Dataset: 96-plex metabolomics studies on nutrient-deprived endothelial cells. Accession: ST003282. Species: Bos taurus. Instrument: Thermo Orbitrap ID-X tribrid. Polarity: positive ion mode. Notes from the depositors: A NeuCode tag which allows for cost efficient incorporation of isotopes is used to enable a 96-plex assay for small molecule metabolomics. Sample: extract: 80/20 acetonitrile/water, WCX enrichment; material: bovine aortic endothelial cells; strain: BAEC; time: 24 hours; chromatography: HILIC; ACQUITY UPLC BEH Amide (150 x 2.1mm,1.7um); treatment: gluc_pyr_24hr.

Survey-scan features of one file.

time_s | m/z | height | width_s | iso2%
773 | 282.262 | 1.2e5 | 9 | -
773 | 278.278 | 1.1e5 | 11 | -
774 | 211.233 | 1.1e6 | 5 | -
774 | 211.215 | 7.2e5 | 5 | -
774 | 209.128 | 6.2e5 | 5 | -
774 | 210.227 | 1.8e5 | 6 | -
774 | 257.196 | 5.5e5 | 6 | -
774 | 260.215 | 5.5e5 | 6 | -
774 | 254.265 | 5.4e5 | 6 | -
774 | 252.301 | 4.3e5 | 6 | -
774 | 256.259 | 3.7e5 | 6 | -
774 | 255.752 | 3.5e5 | 6 | -
774 | 258.209 | 2.6e5 | 6 | -
774 | 251.287 | 2.3e5 | 9 | -
774 | 258.771 | 2.3e5 | 8 | -
774 | 258.787 | 2.2e5 | 5 | -
774 | 256.771 | 2.1e5 | 6 | -
774 | 251.295 | 1.7e5 | 6 | -
774 | 259.718 | 1.6e5 | 6 | -
774 | 258.267 | 1.6e5 | 8 | -
774 | 252.280 | 1.5e5 | 8 | -
774 | 259.188 | 1.4e5 | 5 | -
774 | 253.302 | 1.3e5 | 14 | -
775 | 283.276 | 8.5e5 | 7 | -
775 | 285.293 | 4.6e5 | 15 | -
775 | 275.794 | 1.3e5 | 6 | -
775 | 282.312 | 1.3e5 | 7 | -
775 | 283.318 | 1.1e5 | 9 | -
775 | 280.263 | 1.1e5 | 11 | -
776 | 252.804 | 7.8e5 | 6 | -
776 | 259.237 | 7.1e5 | 4 | -
776 | 260.711 | 2.6e5 | 9 | -
776 | 259.240 | 1.8e5 | 7 | -
776 | 260.263 | 1.7e5 | 8 | -
776 | 258.226 | 1.6e5 | 6 | -
776 | 252.296 | 1.5e5 | 10 | -
776 | 257.778 | 1.3e5 | 6 | -
776 | 256.222 | 1.1e5 | 5 | -
776 | 285.267 | 1.5e5 | 5 | -
777 | 255.205 | 8.0e5 | 5 | -
777 | 255.202 | 2.4e5 | 5 | -
777 | 251.253 | 1.7e5 | 10 | -
777 | 255.797 | 1.4e5 | 5 | -
777 | 279.228 | 9.5e5 | 4 | 18
777 | 285.283 | 4.2e5 | 14 | -
777 | 282.256 | 2.8e5 | 8 | 36
777 | 283.295 | 2.7e5 | 5 | -
777 | 286.297 | 1.5e5 | 14 | -
777 | 282.309 | 1.5e5 | 16 | -
777 | 275.788 | 1.3e5 | 3 | -
777 | 278.219 | 1.3e5 | 7 | -
777 | 283.262 | 1.2e5 | 5 | -
777 | 283.722 | 1.2e5 | 6 | -
777 | 278.231 | 1.1e5 | 9 | -
778 | 258.225 | 4.1e5 | 4 | -
778 | 256.714 | 3.8e5 | 6 | -
778 | 253.698 | 2.3e5 | 6 | -
778 | 250.751 | 2.1e5 | 8 | -
778 | 258.304 | 1.8e5 | 5 | -
778 | 249.782 | 1.3e5 | 9 | -
779 | 282.247 | 1.0e6 | 7 | 84
779 | 286.260 | 6.0e5 | 5 | -
779 | 281.243 | 3.7e5 | 5 | -
779 | 285.253 | 2.9e5 | 4 | -
779 | 286.257 | 2.7e5 | 7 | -
779 | 284.726 | 2.1e5 | 6 | -
779 | 284.291 | 1.5e5 | 4 | -
779 | 282.268 | 1.5e5 | 7 | -
779 | 284.261 | 1.4e5 | 4 | -
779 | 277.267 | 1.2e5 | 5 | -
780 | 256.272 | 5.4e5 | 4 | -
780 | 260.810 | 4.5e5 | 4 | -
780 | 254.197 | 4.2e5 | 5 | -
780 | 256.801 | 4.1e5 | 4 | -
780 | 253.753 | 3.7e5 | 4 | -
780 | 255.252 | 2.7e5 | 4 | -
780 | 256.804 | 2.3e5 | 4 | -
780 | 250.753 | 1.8e5 | 7 | -
780 | 252.750 | 1.2e5 | 10 | -
780 | 285.268 | 4.5e5 | 5 | -
780 | 284.268 | 4.2e5 | 3 | 27
780 | 279.293 | 3.5e5 | 5 | -
780 | 286.293 | 2.7e5 | 5 | -
780 | 285.254 | 2.6e5 | 6 | -
780 | 281.306 | 2.0e5 | 5 | -
780 | 284.782 | 1.3e5 | 10 | -
781 | 252.257 | 6.9e5 | 5 | -
781 | 255.266 | 6.8e5 | 3 | -
781 | 253.754 | 6.1e5 | 4 | -
781 | 251.243 | 4.0e5 | 5 | -
781 | 257.805 | 3.7e5 | 5 | -
781 | 256.774 | 3.4e5 | 3 | -
781 | 255.281 | 3.4e5 | 5 | -
781 | 257.264 | 2.9e5 | 7 | -
781 | 252.254 | 2.2e5 | 3 | -
781 | 255.779 | 2.0e5 | 4 | -
781 | 252.276 | 1.6e5 | 10 | -
781 | 255.773 | 1.3e5 | 3 | -
781 | 280.297 | 4.8e5 | 5 | -
781 | 277.281 | 3.2e5 | 4 | -
